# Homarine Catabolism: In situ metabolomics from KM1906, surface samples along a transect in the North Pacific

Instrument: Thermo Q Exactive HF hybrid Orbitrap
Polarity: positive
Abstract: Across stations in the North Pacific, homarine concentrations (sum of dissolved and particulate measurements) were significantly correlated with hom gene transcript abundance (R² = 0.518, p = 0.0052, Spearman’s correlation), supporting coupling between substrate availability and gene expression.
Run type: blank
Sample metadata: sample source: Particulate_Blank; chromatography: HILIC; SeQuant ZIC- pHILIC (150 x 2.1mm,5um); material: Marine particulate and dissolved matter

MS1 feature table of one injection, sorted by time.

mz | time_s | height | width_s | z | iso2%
95.050 | 381 | 4.9e4 | 20 | - | -
368.098 | 381 | 3.4e4 | 29 | - | -
151.097 | 384 | 4.2e4 | 21 | - | -
86.061 | 385 | 2.0e5 | 101 | - | -
117.111 | 385 | 3.1e4 | 39 | - | -
460.239 | 386 | 8.9e4 | 51 | 1 | -
384.359 | 386 | 4.2e4 | 28 | - | -
160.097 | 386 | 3.6e4 | 33 | - | -
244.264 | 387 | 4.2e4 | 79 | - | -
142.086 | 389 | 4.8e4 | 41 | - | -
199.169 | 390 | 4.6e4 | 69 | - | -
150.113 | 393 | 4.5e4 | 30 | - | -
227.212 | 393 | 4.3e4 | 44 | - | -
126.103 | 393 | 6.4e4 | 23 | - | -
170.154 | 393 | 2.9e4 | 58 | - | -
94.546 | 394 | 7.5e4 | 15 | - | -
313.176 | 394 | 3.4e4 | 70 | - | -
127.087 | 394 | 2.9e4 | 50 | - | -
234.077 | 395 | 1.8e5 | 438 | - | -
286.117 | 395 | 3.5e4 | 34 | - | -
85.077 | 396 | 4.5e4 | 55 | - | -
193.134 | 399 | 3.8e4 | 22 | - | -
139.073 | 399 | 3.0e4 | 17 | - | -
98.091 | 400 | 5.7e4 | 6 | - | -
216.095 | 400 | 3.4e4 | 7 | - | -
62.983 | 401 | 3.8e4 | 92 | - | -
147.081 | 401 | 3.2e4 | 50 | - | -
94.546 | 404 | 1.1e5 | 19 | - | -
241.060 | 404 | 3.9e4 | 97 | - | -
171.085 | 405 | 4.8e4 | 44 | - | -
107.061 | 407 | 2.8e4 | 17 | - | -
187.127 | 408 | 2.8e4 | 58 | - | -
102.034 | 409 | 8.2e4 | 31 | - | -
228.098 | 409 | 3.7e4 | 17 | - | -
216.095 | 410 | 3.8e4 | 22 | - | -
98.091 | 411 | 8.4e4 | 9 | - | -
188.128 | 411 | 4.0e4 | 68 | - | -
131.163 | 411 | 3.5e4 | 31 | - | -
95.019 | 411 | 2.9e4 | 11 | - | -
136.062 | 412 | 4.0e4 | 30 | - | -
372.187 | 413 | 1.1e5 | 30 | - | -
144.077 | 413 | 3.7e4 | 26 | - | -
238.108 | 413 | 2.9e4 | 23 | - | -
95.049 | 414 | 4.8e4 | 5 | - | -
239.149 | 414 | 2.9e4 | 9 | - | -
242.117 | 415 | 3.9e4 | 15 | - | -
256.166 | 415 | 3.1e4 | 16 | - | -
85.092 | 415 | 2.9e4 | 7 | - | -
340.156 | 415 | 3.2e4 | 8 | - | -
396.037 | 415 | 2.9e4 | 34 | - | -
225.207 | 416 | 1.5e5 | 140 | - | -
128.070 | 416 | 1.0e5 | 19 | - | -
114.111 | 416 | 8.1e4 | 52 | - | -
261.121 | 416 | 7.5e4 | 96 | - | -
182.067 | 416 | 5.3e4 | 34 | - | -
241.004 | 416 | 4.4e4 | 12 | - | -
425.267 | 416 | 3.7e4 | 13 | - | -
209.154 | 416 | 3.5e4 | 45 | - | -
118.052 | 417 | 1.3e5 | 5 | - | -
422.111 | 417 | 6.2e4 | 14 | - | -
126.159 | 417 | 5.0e4 | 13 | - | -
410.182 | 417 | 3.9e4 | 16 | - | -
93.045 | 417 | 3.2e4 | 74 | - | -
198.149 | 417 | 3.2e4 | 76 | - | -
206.046 | 419 | 1.9e5 | 14 | - | -
416.213 | 419 | 1.6e5 | 27 | - | -
377.054 | 419 | 1.0e5 | 15 | - | -
130.050 | 419 | 5.2e4 | 25 | - | -
170.027 | 419 | 4.4e4 | 31 | - | -
288.290 | 419 | 4.2e4 | 23 | - | -
222.020 | 419 | 3.4e4 | 16 | - | -
244.118 | 419 | 3.4e4 | 29 | - | -
380.337 | 419 | 2.9e4 | 5 | - | -
219.048 | 419 | 2.9e4 | 18 | - | -
229.122 | 420 | 1.7e5 | 17 | - | -
86.130 | 420 | 1.5e5 | 17 | - | -
104.107 | 420 | 1.4e5 | 18 | - | -
77.080 | 420 | 6.9e4 | 12 | - | -
95.086 | 420 | 5.9e4 | 156 | - | -
95.049 | 420 | 5.3e4 | 9 | - | -
85.337 | 420 | 3.9e4 | 14 | - | -
125.096 | 420 | 3.5e4 | 63 | - | -
73.085 | 420 | 2.8e4 | 30 | - | -
107.072 | 421 | 5.6e4 | 24 | - | -
310.129 | 421 | 5.4e4 | 9 | - | -
243.114 | 421 | 3.7e4 | 11 | - | -
412.087 | 421 | 3.7e4 | 11 | - | -
287.127 | 421 | 3.6e4 | 14 | - | -
77.039 | 421 | 3.3e4 | 17 | - | -
160.201 | 422 | 1.5e5 | 12 | - | -
98.091 | 422 | 5.9e4 | 5 | - | -
227.283 | 422 | 4.7e4 | 35 | - | -
419.316 | 422 | 4.6e4 | 33 | - | -
464.374 | 422 | 4.5e4 | 40 | - | -
148.112 | 422 | 4.3e4 | 4 | - | -
257.153 | 422 | 4.2e4 | 15 | - | -
408.202 | 423 | 1.1e5 | 20 | - | -
175.102 | 423 | 3.8e4 | 15 | - | -
396.037 | 423 | 3.7e4 | 20 | - | -
116.002 | 423 | 3.2e4 | 23 | - | -
297.041 | 423 | 2.9e4 | 6 | - | -
136.051 | 424 | 1.9e5 | 33 | - | -
99.025 | 424 | 1.3e5 | 16 | - | -
228.092 | 424 | 9.9e4 | 14 | - | -
154.081 | 424 | 6.7e4 | 29 | - | -
157.170 | 424 | 4.3e4 | 53 | - | -
84.929 | 424 | 3.5e4 | 16 | - | -
340.349 | 424 | 3.3e4 | 36 | - | -
99.038 | 425 | 7.8e4 | 14 | - | -
275.091 | 425 | 5.7e4 | 57 | - | -
116.045 | 425 | 5.7e4 | 13 | - | -
158.081 | 425 | 4.0e4 | 23 | - | -
226.205 | 425 | 3.8e4 | 23 | - | -
273.254 | 425 | 3.2e4 | 17 | - | -
225.199 | 425 | 9.8e4 | 21 | - | -
95.050 | 425 | 4.5e4 | 9 | - | -
417.216 | 425 | 3.5e4 | 15 | - | -
211.108 | 425 | 3.4e4 | 26 | - | -
663.456 | 425 | 3.2e4 | 17 | - | -
125.045 | 426 | 4.1e4 | 12 | - | -
87.056 | 426 | 3.8e4 | 66 | - | -
198.128 | 426 | 3.6e4 | 35 | - | -
139.030 | 427 | 1.5e5 | 16 | - | -
86.097 | 427 | 1.1e5 | 33 | - | -
232.093 | 427 | 8.2e4 | 10 | - | -
278.995 | 427 | 6.5e4 | 44 | - | -
155.073 | 427 | 4.8e4 | 18 | - | -
327.078 | 427 | 3.1e4 | 12 | - | -
286.213 | 427 | 3.0e4 | 8 | - | -
367.029 | 428 | 7.8e4 | 13 | - | -
133.105 | 428 | 4.6e4 | 44 | - | -
157.097 | 428 | 4.3e4 | 25 | - | -
198.113 | 428 | 3.0e4 | 10 | - | -
181.031 | 429 | 6.5e4 | 25 | - | -
251.223 | 429 | 3.1e4 | 14 | - | -
146.081 | 429 | 2.8e4 | 19 | - | -
160.181 | 430 | 6.1e4 | 40 | - | -
230.175 | 430 | 3.8e4 | 24 | - | -
174.113 | 430 | 3.7e4 | 24 | - | -
86.097 | 431 | 1.2e5 | 17 | - | -
105.074 | 431 | 1.1e5 | 144 | - | -
127.087 | 431 | 3.2e4 | 7 | - | -
241.004 | 431 | 3.1e4 | 10 | - | -
475.297 | 431 | 3.1e4 | 14 | - | -
147.080 | 432 | 3.3e4 | 14 | - | -
82.053 | 433 | 2.9e4 | 10 | - | -
88.051 | 434 | 3.5e4 | 34 | - | -
157.170 | 434 | 3.3e4 | 19 | - | -
119.992 | 435 | 5.0e4 | 4 | - | -
349.111 | 435 | 4.9e4 | 13 | - | -
162.113 | 435 | 3.9e4 | 13 | - | -
90.092 | 435 | 6.6e4 | 22 | - | -
294.952 | 435 | 5.0e4 | 19 | - | -
93.045 | 435 | 3.4e4 | 21 | - | -
140.107 | 435 | 2.9e4 | 19 | - | -
122.007 | 436 | 1.0e5 | 34 | - | -
98.091 | 436 | 4.6e4 | 6 | - | -
447.347 | 436 | 3.3e4 | 7 | - | -
198.113 | 436 | 3.0e4 | 7 | - | -
300.977 | 436 | 2.8e4 | 6 | - | -
313.997 | 437 | 4.2e4 | 14 | - | -
182.032 | 437 | 4.0e4 | 17 | - | -
73.066 | 437 | 3.9e4 | 24 | - | -
680.480 | 437 | 3.8e4 | 12 | - | -
318.112 | 438 | 1.4e5 | 13 | - | -
80.050 | 438 | 1.1e5 | 225 | - | -
97.040 | 438 | 9.8e4 | 9 | - | -
120.056 | 438 | 8.9e4 | 8 | - | -
107.061 | 438 | 6.3e4 | 7 | - | -
152.071 | 438 | 4.8e4 | 29 | - | -
136.062 | 438 | 4.6e4 | 31 | - | -
110.072 | 438 | 4.4e4 | 9 | - | -
258.206 | 438 | 3.6e4 | 21 | - | -
123.955 | 438 | 3.2e4 | 7 | - | -
126.066 | 438 | 3.0e4 | 17 | - | -
212.074 | 439 | 1.0e5 | 23 | - | -
96.056 | 439 | 8.8e4 | 5 | - | -
96.045 | 439 | 7.6e4 | 24 | - | -
95.050 | 439 | 5.9e4 | 6 | - | -
89.072 | 439 | 5.7e4 | 105 | - | -
111.056 | 439 | 4.7e4 | 32 | - | -
411.990 | 439 | 3.0e4 | 14 | - | -
338.056 | 439 | 2.8e4 | 20 | - | -
122.007 | 440 | 7.7e4 | 19 | - | -
115.095 | 440 | 5.7e4 | 65 | - | -
226.053 | 440 | 5.1e4 | 24 | - | -
172.097 | 440 | 4.7e4 | 97 | - | -
162.985 | 440 | 3.9e4 | 40 | - | -
84.056 | 440 | 3.9e4 | 13 | - | -
90.917 | 440 | 3.5e4 | 12 | - | -
182.118 | 440 | 3.4e4 | 14 | - | -
123.056 | 441 | 6.2e4 | 13 | - | -
60.058 | 441 | 6.0e4 | 50 | - | -
64.017 | 441 | 4.5e4 | 51 | - | -
368.098 | 441 | 4.3e4 | 17 | - | -
199.169 | 441 | 4.1e4 | 68 | - | -
111.067 | 441 | 4.0e4 | 7 | - | -
236.074 | 441 | 3.9e4 | 18 | - | -
150.965 | 441 | 3.8e4 | 11 | - | -
109.076 | 441 | 3.3e4 | 14 | - | -
